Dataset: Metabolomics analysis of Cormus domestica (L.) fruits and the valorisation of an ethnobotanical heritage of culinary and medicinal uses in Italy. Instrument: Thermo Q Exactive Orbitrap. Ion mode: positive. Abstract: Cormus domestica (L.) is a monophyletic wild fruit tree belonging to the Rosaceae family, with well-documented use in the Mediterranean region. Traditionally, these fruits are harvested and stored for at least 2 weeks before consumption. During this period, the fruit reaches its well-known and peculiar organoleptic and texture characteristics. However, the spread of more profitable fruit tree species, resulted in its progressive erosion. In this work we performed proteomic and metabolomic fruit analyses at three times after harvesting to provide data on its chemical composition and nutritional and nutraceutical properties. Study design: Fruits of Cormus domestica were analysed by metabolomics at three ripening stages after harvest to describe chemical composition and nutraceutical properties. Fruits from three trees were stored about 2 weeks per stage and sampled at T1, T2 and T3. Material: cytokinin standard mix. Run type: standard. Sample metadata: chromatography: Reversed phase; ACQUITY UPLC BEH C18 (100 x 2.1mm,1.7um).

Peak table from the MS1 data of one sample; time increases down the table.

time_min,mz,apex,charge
12.40,444.843,3.3e5,-
12.40,128.070,3.3e5,-
12.40,108.926,2.9e5,-
12.40,431.917,2.7e5,-
12.40,97.028,2.7e5,-
12.41,255.120,5.6e5,-
12.41,176.023,3.5e5,-
12.41,104.070,3.5e5,-
12.41,288.989,3.2e5,-
12.42,172.094,3.6e5,-
12.42,165.076,3.4e5,-
12.42,285.131,3.1e5,-
12.42,307.224,3.0e5,-
12.42,202.946,2.9e5,-
12.42,135.992,2.7e5,-
12.43,217.104,2.2e6,-
12.43,639.495,5.2e5,-
12.43,157.002,3.4e5,-
12.43,523.600,3.3e5,-
12.43,178.010,2.8e5,-
12.43,217.068,8.1e5,-
12.43,231.047,6.5e5,-
12.43,395.303,4.2e5,-
12.43,142.084,4.2e5,-
12.43,174.185,3.9e5,-
12.43,501.376,3.6e5,-
12.43,517.370,3.4e5,-
12.43,120.056,2.9e5,-
12.44,149.023,1.6e6,-
12.44,314.931,3.8e5,-
12.44,578.821,2.7e5,-
12.45,306.932,4.1e5,-
12.45,175.058,3.6e5,-
12.45,302.860,3.3e5,-
12.45,218.920,3.2e5,-
12.45,132.102,3.3e5,-
12.45,378.854,3.1e5,-
12.45,127.074,2.9e5,-
12.46,267.120,4.5e5,-
12.46,211.144,4.3e5,-
12.46,444.843,2.9e5,-
12.46,286.959,2.7e5,-
12.46,107.967,2.7e5,-
12.46,149.023,1.8e6,-
12.46,131.162,1.2e6,-
12.46,198.127,4.9e5,-
12.47,230.966,3.8e5,-
12.47,606.472,3.7e5,-
12.47,165.088,3.6e5,-
12.47,171.033,3.3e5,-
12.47,367.245,3.0e5,-
12.47,303.897,4.9e5,-
12.47,160.005,3.4e5,-
12.47,255.149,2.8e5,-
12.47,83.010,2.7e5,-
12.48,167.067,3.3e5,-
12.48,247.012,3.0e5,-
12.48,116.972,3.0e5,-
12.48,195.099,6.4e5,-
12.48,111.044,3.5e5,-
12.48,365.106,3.5e5,-
12.48,289.177,3.4e5,-
12.48,652.825,3.2e5,-
12.49,257.136,3.4e5,-
12.49,381.297,3.1e5,-
12.49,297.049,2.8e5,-
12.49,157.047,6.0e5,-
12.50,181.083,1.0e6,-
12.50,237.074,3.3e5,-
12.50,184.977,3.2e5,-
12.50,298.200,3.1e5,-
12.50,191.982,2.8e5,-
12.50,175.058,2.7e5,-
12.50,832.240,5.0e5,1
12.50,125.107,3.4e5,-
12.50,203.043,3.3e5,-
12.51,149.972,3.6e5,-
12.51,563.464,3.3e5,-
12.51,206.071,3.2e5,-
12.51,202.946,2.9e5,-
12.51,770.850,5.2e5,-
12.51,287.132,4.4e5,-
12.51,269.172,3.9e5,-
12.51,174.982,3.6e5,-
12.51,271.151,3.4e5,-
12.51,523.600,3.2e5,-
12.51,128.070,3.1e5,-
12.51,243.287,2.9e5,-
12.51,138.091,2.7e5,-
12.52,838.838,4.2e5,-
12.52,285.131,3.1e5,-
12.53,199.094,7.9e5,-
12.53,338.166,3.7e5,-
12.53,143.068,2.7e5,-
12.53,149.023,1.6e6,-
12.53,91.039,3.0e5,-
12.54,554.462,5.5e5,-
12.54,286.959,2.8e5,-
12.55,297.196,1.3e6,-
12.55,149.018,7.3e5,-
12.55,832.821,4.7e5,-
12.55,372.319,3.6e5,-
12.55,73.013,3.3e5,-
12.55,696.846,7.4e5,-
12.56,172.988,7.2e5,-
12.56,241.104,4.8e5,-
12.56,231.084,4.2e5,-
12.57,196.014,3.1e5,-
12.57,123.050,3.1e5,-
12.57,337.198,2.8e5,-
12.57,108.926,2.7e5,-
12.57,133.029,5.4e5,-
12.57,326.903,4.1e5,-
12.57,247.899,3.4e5,-
12.58,211.144,3.5e5,-
12.58,245.128,3.2e5,-
12.58,249.157,6.9e5,-
12.59,149.018,7.7e5,-
12.59,116.990,6.3e5,-
12.59,341.157,9.1e5,-
12.59,136.073,6.3e5,-
12.59,764.833,5.3e5,-
12.59,172.094,4.4e5,-
12.59,199.058,3.7e5,-
12.59,167.988,3.7e5,-
12.59,73.013,3.1e5,-
12.60,203.060,3.4e5,-
12.60,174.983,3.0e5,-
12.60,278.893,2.9e5,-
12.61,204.957,1.6e6,-
12.61,298.200,3.0e5,-
12.61,173.078,2.6e6,-
12.61,498.901,2.1e6,-
12.61,301.075,8.3e5,-
12.61,450.860,8.1e5,-
12.61,187.094,4.2e5,-
12.61,228.956,4.1e5,-
12.61,379.245,3.6e5,-
12.61,165.088,3.6e5,-
12.61,123.050,3.5e5,-
12.61,155.032,3.3e5,-
12.61,175.058,3.2e5,-
12.61,289.177,3.2e5,-
12.61,184.977,3.0e5,-
12.62,211.094,1.1e6,-
12.62,197.078,1.0e6,-
12.62,201.037,9.8e5,-
12.62,80.948,7.4e5,-
12.62,205.056,6.2e5,-
12.62,273.167,5.3e5,-
12.62,517.370,3.7e5,-
12.62,571.387,3.5e5,-
12.62,85.076,3.3e5,-
12.62,297.049,3.1e5,-
12.62,218.920,3.0e5,-
12.62,203.043,2.9e5,-
12.62,206.071,2.9e5,-
12.63,187.058,8.6e5,-
12.63,180.136,6.5e5,-
12.63,171.063,5.3e5,-
12.63,311.183,3.4e5,-
12.63,255.156,1.7e6,-
12.63,149.023,1.6e6,-
12.63,103.131,1.4e6,-
12.63,628.859,9.4e5,-
12.63,381.261,4.4e5,-
12.63,155.154,3.9e5,-
12.63,227.089,3.3e5,-
12.64,492.884,1.7e6,-
12.64,168.996,1.5e6,-
12.64,227.954,1.1e6,-
12.64,408.919,5.7e5,-
12.64,235.910,4.9e5,-
12.64,295.152,4.2e5,-
12.64,444.843,3.1e5,-
12.64,285.131,3.0e5,-
12.64,578.821,2.7e5,-
12.65,261.131,1.3e6,-
12.65,237.109,1.2e6,-
12.65,162.991,1.2e6,-
12.65,149.018,8.8e5,-
12.65,340.932,6.1e5,-
12.65,211.130,5.1e5,-
12.65,257.136,3.5e5,-
12.65,523.600,3.1e5,-
12.65,380.876,1.3e6,-
12.65,86.096,1.0e6,-
12.65,108.081,8.9e5,-
12.65,172.988,8.1e5,-
12.65,183.063,8.0e5,-
12.65,169.083,5.7e5,-
12.65,201.073,5.2e5,-
12.65,100.112,5.2e5,-
12.65,333.049,4.1e5,-
12.65,337.271,3.6e5,-
12.65,167.068,3.5e5,-
12.65,107.967,3.1e5,-
12.65,367.245,3.1e5,-
12.65,125.107,3.0e5,-
12.66,560.871,1.2e6,-
12.66,702.863,7.9e5,-
12.66,452.859,6.0e5,-
12.66,584.838,4.6e5,-
12.66,203.059,4.4e5,-
12.66,153.052,3.9e5,-
12.66,90.091,3.2e5,-
12.66,108.926,2.7e5,-
12.66,242.284,1.9e6,-
12.66,215.125,7.4e5,-
12.66,267.032,6.2e5,-
12.66,384.871,5.3e5,-
12.66,331.217,4.3e5,-
12.66,615.495,4.0e5,-
12.66,883.763,3.8e5,-
12.66,362.241,3.6e5,-
12.66,297.240,3.5e5,-
12.66,315.178,3.5e5,-
12.66,299.146,3.3e5,-
12.67,316.884,1.5e6,-
12.67,566.888,1.4e6,-
12.67,149.023,1.4e6,-
12.67,172.988,7.5e5,-
12.67,155.104,6.1e5,-
12.67,501.376,3.7e5,-
12.67,298.200,3.2e5,-
12.67,104.107,3.2e5,-
12.67,155.068,3.2e5,-
12.67,115.075,3.0e5,-
12.67,203.060,3.3e5,-
12.67,171.033,3.1e5,-
12.68,335.125,6.7e5,-
12.68,217.143,4.0e5,-
12.68,177.977,3.3e5,-
12.68,413.302,3.6e5,-
12.68,326.903,3.5e5,-
12.68,652.825,3.2e5,-
12.68,209.000,3.1e5,-
12.68,297.049,3.0e5,-
12.69,590.550,6.9e5,1
12.69,116.990,6.4e5,-
12.69,314.931,3.5e5,-
12.69,475.414,1.6e6,1
12.69,448.863,1.4e6,-
12.69,116.982,8.4e5,-
12.69,621.446,7.4e5,-
12.69,592.530,5.9e5,-
12.69,615.430,4.1e5,-
12.69,212.935,3.8e5,-
12.69,202.946,3.2e5,-
12.70,560.503,1.6e6,1
12.70,107.049,1.2e6,-
12.70,419.351,6.8e5,-
12.70,223.094,6.6e5,-
12.70,516.850,6.3e5,-
12.70,943.735,4.0e5,-
12.70,518.847,3.8e5,-
12.70,444.843,3.7e5,-
12.70,183.026,3.3e5,-
12.70,237.074,3.2e5,-
12.70,73.013,3.2e5,-
12.70,562.520,7.0e5,-
12.70,83.010,3.2e5,-
12.70,278.893,2.8e5,-
12.71,174.061,9.5e5,-
12.71,641.511,8.4e5,1
12.71,161.056,5.1e5,-
12.71,128.070,4.2e5,-
12.71,101.003,3.4e5,-
12.71,72.081,3.3e5,-
12.71,382.872,8.8e5,-
12.71,176.023,3.7e5,-
12.71,247.012,3.2e5,-
12.71,123.050,3.1e5,-
12.72,149.023,1.6e6,-
12.72,136.000,3.5e5,-
12.73,162.991,1.1e6,-
12.73,120.102,9.2e5,-
12.73,285.131,3.6e5,-
12.73,289.177,3.4e5,-
12.73,125.107,3.0e5,-
12.73,578.822,2.7e5,-
12.73,104.070,4.3e5,-
12.73,128.070,3.5e5,-
12.73,90.091,2.8e5,-
12.74,518.847,4.1e5,-
12.74,832.820,3.7e5,-
12.74,211.144,3.1e5,-
12.74,313.957,2.8e5,-
12.74,245.078,6.0e5,-
12.74,548.402,3.4e5,-
12.74,897.729,3.0e5,-
12.74,227.089,2.8e5,-
12.75,149.023,1.6e6,-
12.75,156.954,6.9e5,-
12.75,282.048,4.2e5,-
12.75,203.059,3.8e5,-
12.75,430.243,2.9e5,-
12.75,124.976,2.9e5,-
12.75,365.106,2.8e5,-
12.75,104.107,3.0e5,-
12.76,158.096,3.9e5,-
12.76,378.854,3.8e5,-
12.76,147.050,3.5e5,-
12.76,379.245,3.5e5,-
12.76,160.990,3.2e5,-
12.76,127.073,3.0e5,-
12.76,206.072,2.9e5,-
12.76,271.151,2.9e5,-
12.77,149.018,7.8e5,-
12.77,166.064,4.9e5,-
12.77,311.183,3.9e5,-
12.77,314.931,3.5e5,-
12.77,287.133,3.4e5,-
12.77,199.058,3.4e5,-
12.77,288.989,3.1e5,-
12.77,297.049,3.0e5,-
12.77,337.198,2.9e5,-
12.77,642.514,2.9e5,-
12.77,881.756,1.3e6,1
12.77,165.988,3.5e5,-
12.77,99.044,2.9e5,-
12.77,523.600,2.8e5,-
12.78,216.922,9.7e5,-
12.78,289.925,4.7e5,-
12.78,571.387,3.3e5,-
12.78,237.074,3.3e5,-
12.78,307.977,2.9e5,-
12.78,141.958,1.2e6,-
12.78,176.023,3.5e5,-
12.78,352.897,3.2e5,-
12.79,419.315,3.9e5,-
12.79,269.172,3.6e5,-
12.79,217.143,3.4e5,-
12.79,548.402,2.9e5,-
12.79,203.059,4.2e5,-
12.79,416.373,4.0e5,-
12.79,218.920,3.3e5,-
12.79,187.126,2.7e5,-
12.80,333.049,3.6e5,-
12.80,157.002,3.4e5,-
12.80,164.946,3.1e5,-
12.80,393.209,2.7e5,-
12.80,171.033,3.6e5,-
12.81,162.992,1.1e6,-
12.81,551.443,8.0e5,-
12.81,160.990,3.4e5,-
12.81,440.869,3.9e5,-
12.82,289.177,3.2e5,-
12.82,365.105,3.0e5,-
12.83,444.843,3.4e5,-
12.83,149.018,6.3e5,-
12.83,133.040,4.7e5,-
12.83,552.446,3.7e5,-
12.83,179.104,3.3e5,-
12.83,128.070,3.1e5,-
12.83,98.961,2.8e5,-
12.84,129.030,2.0e6,-
12.84,155.032,3.5e5,-
12.84,94.065,3.5e5,-
12.84,202.946,3.4e5,-
12.84,127.073,3.0e5,-
12.84,149.972,3.3e5,-
12.84,158.096,3.0e5,-
12.84,132.102,2.8e5,-
12.85,304.894,8.3e5,-
12.85,197.114,6.7e5,-
12.85,162.991,1.2e6,-
12.85,104.107,3.7e5,-
12.85,237.074,3.0e5,-
12.85,152.008,2.7e5,-
12.86,173.042,1.0e6,-
12.86,155.068,4.3e5,-
12.86,155.154,3.6e5,-
12.86,215.052,3.5e5,-
12.86,172.094,3.2e5,-
12.86,298.199,3.2e5,-
12.86,227.089,3.2e5,-
12.86,211.144,3.0e5,-
12.86,225.034,7.6e5,-
12.86,236.907,6.4e5,-
12.86,111.044,3.7e5,-
12.86,128.070,3.5e5,-
12.86,206.071,3.5e5,-
12.86,281.136,3.4e5,-
12.86,372.882,3.3e5,-
12.86,393.209,3.2e5,-
12.86,255.149,3.1e5,-
12.86,299.146,3.1e5,-
12.86,130.964,2.9e5,-
12.86,215.089,2.9e5,-
12.86,652.824,2.8e5,-
12.87,297.049,3.2e5,-
12.87,125.107,3.2e5,-
12.87,97.028,2.9e5,-
12.87,130.055,3.1e5,-
12.87,575.412,2.9e5,-
12.87,192.980,2.7e5,-
12.88,197.128,3.4e5,-
12.88,249.045,6.5e5,-
12.88,518.847,3.5e5,-
